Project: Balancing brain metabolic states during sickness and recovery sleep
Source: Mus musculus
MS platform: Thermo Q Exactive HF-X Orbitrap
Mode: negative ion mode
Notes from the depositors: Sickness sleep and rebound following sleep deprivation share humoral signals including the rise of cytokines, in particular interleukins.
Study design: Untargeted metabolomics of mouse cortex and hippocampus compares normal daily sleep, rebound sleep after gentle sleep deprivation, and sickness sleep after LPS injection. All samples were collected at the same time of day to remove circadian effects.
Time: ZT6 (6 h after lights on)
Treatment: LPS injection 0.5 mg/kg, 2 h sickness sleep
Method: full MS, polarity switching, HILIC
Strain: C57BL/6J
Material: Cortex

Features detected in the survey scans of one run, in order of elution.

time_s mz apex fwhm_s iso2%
86 867.560 6.7e5 18 -
86 283.177 5.5e5 16 -
86 301.160 2.9e5 13 -
87 568.268 1.1e6 14 -
87 402.294 7.6e5 11 -
87 822.578 5.8e5 21 -
87 284.227 5.5e5 11 -
87 298.247 5.3e5 11 -
87 731.405 4.7e5 12 -
87 286.271 4.2e5 9 -
87 818.556 3.7e5 13 -
87 213.150 3.1e5 17 -
87 693.413 3.0e5 11 -
87 716.614 2.9e5 8 -
89 269.249 3.0e6 13 -
89 866.557 1.4e6 12 -
89 71.068 1.2e6 16 -
89 71.068 1.0e6 14 -
89 284.258 1.0e6 17 -
89 843.559 8.9e5 9 -
89 329.269 8.3e5 13 -
89 339.327 8.2e5 14 -
89 699.498 5.9e5 14 -
89 619.290 5.6e5 7 -
89 673.482 5.2e5 16 -
89 792.541 4.9e5 16 -
89 141.092 4.9e5 20 -
89 870.587 4.6e5 13 -
89 373.296 4.2e5 10 -
89 417.322 3.9e5 11 -
89 345.284 3.8e5 11 -
89 758.571 3.0e5 16 -
91 820.572 4.4e6 21 -
91 143.108 3.8e6 52 -
91 401.291 2.8e6 12 -
91 297.243 2.6e6 21 -
91 449.304 2.4e6 14 -
91 70.571 1.5e6 17 -
91 70.572 1.3e6 17 -
91 97.029 1.2e6 14 -
91 420.297 1.2e6 11 -
91 393.278 1.2e6 13 36
91 205.160 1.1e6 18 -
91 842.557 9.7e5 17 -
91 723.596 9.0e5 11 -
91 281.881 8.6e5 9 -
91 284.658 8.2e5 10 -
91 312.299 8.0e5 12 -
91 285.126 7.9e5 8 -
91 186.113 7.1e5 12 -
91 403.306 5.8e5 12 -
91 310.311 5.4e5 18 -
91 771.506 4.9e5 7 -
91 419.257 4.9e5 22 -
91 220.084 4.6e5 9 -
91 371.280 4.5e5 12 -
91 794.556 4.3e5 17 -
91 177.092 4.0e5 10 -
91 256.192 3.7e5 19 -
91 300.262 3.6e5 21 -
91 528.273 3.0e5 9 -
91 385.179 2.7e5 14 -
92 133.066 3.9e6 8 -
92 314.270 1.5e6 13 -
92 457.187 1.1e6 9 -
92 189.092 6.8e5 13 -
92 255.264 6.6e5 13 -
92 297.280 4.9e5 17 -
92 552.273 4.5e5 12 -
92 715.610 4.0e5 11 -
92 185.118 3.9e5 14 -
92 395.244 3.5e5 16 -
92 355.168 3.1e5 10 -
92 213.092 3.0e5 14 -
93 283.305 2.2e6 14 -
93 85.029 1.8e6 11 -
93 344.281 1.5e6 16 -
93 282.290 1.1e6 9 -
93 145.051 9.7e5 18 -
93 326.270 9.7e5 12 -
93 219.103 7.9e5 17 -
93 268.228 4.8e5 9 -
93 373.259 4.6e5 9 -
93 125.097 4.5e5 16 -
93 846.587 4.3e5 14 -
93 163.076 3.6e5 19 -
93 243.171 3.4e5 8 -
93 793.544 2.8e5 13 -
93 70.822 2.7e5 13 -
94 298.275 2.4e6 11 -
94 184.961 2.1e6 8 -
94 280.265 1.6e6 17 -
94 312.254 1.0e6 17 -
94 93.001 8.4e5 125 -
94 155.108 5.5e5 18 -
94 268.264 4.8e5 14 -
94 209.118 2.9e5 23 -
94 114.936 2.7e5 9 -
95 138.020 3.2e6 26 -
95 129.092 3.2e6 37 -
95 242.176 3.0e6 9 -
95 191.071 3.1e5 13 -
95 330.265 3.0e5 8 -
96 482.216 2.7e5 10 -
97 112.985 2.3e6 8 -
97 85.029 1.6e6 8 -
97 226.181 6.9e5 11 -
97 185.028 5.5e5 9 -
97 464.314 5.2e5 12 -
97 528.309 4.8e5 11 -
97 127.040 3.8e5 25 -
97 315.273 3.6e5 11 -
97 212.166 3.0e5 12 -
97 167.071 2.8e5 20 -
97 153.092 2.8e5 18 -
98 462.299 2.4e6 11 -
98 500.278 1.7e6 11 -
98 123.021 6.3e5 27 -
98 229.156 4.1e5 6 -
98 111.045 3.0e5 16 -
98 163.113 3.0e5 15 -
98 199.097 2.7e5 18 -
100 93.034 3.9e6 23 -
100 171.103 1.3e6 20 -
100 480.309 1.2e6 13 -
100 207.012 9.1e5 7 -
100 215.111 7.6e5 9 -
100 214.054 5.7e5 7 -
100 228.160 5.4e5 6 -
100 431.229 4.0e5 10 -
100 848.603 3.8e5 20 -
101 106.041 4.2e6 4 -
101 478.294 2.2e6 12 -
101 283.239 2.7e5 9 -
102 113.061 4.6e5 16 -
103 300.181 2.1e6 7 -
103 357.203 1.0e6 7 -
103 436.283 5.3e5 10 -
103 628.326 4.3e5 8 -
103 155.071 3.6e5 27 -
103 199.769 3.3e5 10 -
103 300.158 3.2e5 9 -
103 193.050 3.1e5 7 -
104 584.358 1.4e6 9 -
104 452.278 1.2e6 9 -
104 437.267 1.2e6 9 -
104 461.267 9.0e5 8 -
104 149.061 5.3e5 13 -
104 463.283 4.8e5 8 -
104 522.356 3.6e5 7 -
104 185.082 3.2e5 21 -
104 137.024 2.7e5 19 -
105 582.342 3.3e6 8 -
105 254.116 1.4e6 6 -
105 157.087 8.1e5 11 -
105 520.341 5.7e5 8 -
105 202.108 5.5e5 6 -
105 604.326 5.0e5 7 -
105 170.119 3.6e5 8 -
105 490.294 3.2e5 8 -
105 457.236 3.0e5 8 -
105 481.236 2.9e5 8 -
106 494.325 1.7e6 7 -
106 131.071 1.0e6 7 -
106 464.278 9.4e5 6 -
106 214.145 7.6e5 6 -
106 152.996 3.4e5 9 -
106 208.103 3.4e5 6 -
107 151.040 9.8e5 98 -
107 135.045 9.8e5 7 -
107 236.106 4.0e5 3 -
107 468.249 4.0e5 4 -
107 139.040 3.8e5 12 -
107 165.056 3.3e5 8 -
107 180.019 3.0e5 6 -
107 225.186 2.8e5 4 -
108 190.145 4.0e6 3 -
108 85.029 3.9e6 4 -
108 73.029 2.6e6 15 -
108 83.025 2.0e6 4 -
108 103.040 1.7e6 4 -
108 261.134 1.2e6 4 -
108 186.113 1.1e6 4 -
108 152.535 8.8e5 3 -
108 201.113 7.3e5 6 -
108 179.057 6.3e5 6 -
108 111.056 5.7e5 6 -
108 143.035 5.6e5 4 -
108 156.067 5.6e5 6 -
108 297.134 4.9e5 6 -
108 170.082 4.7e5 4 -
108 130.051 4.0e5 7 -
108 159.103 3.4e5 6 -
108 97.041 3.3e5 4 -
108 113.024 3.3e5 40 -
108 226.108 3.0e5 9 -
108 94.030 3.0e5 7 -
108 81.046 2.9e5 11 -
108 88.040 2.8e5 16 -
110 121.052 3.9e6 4 -
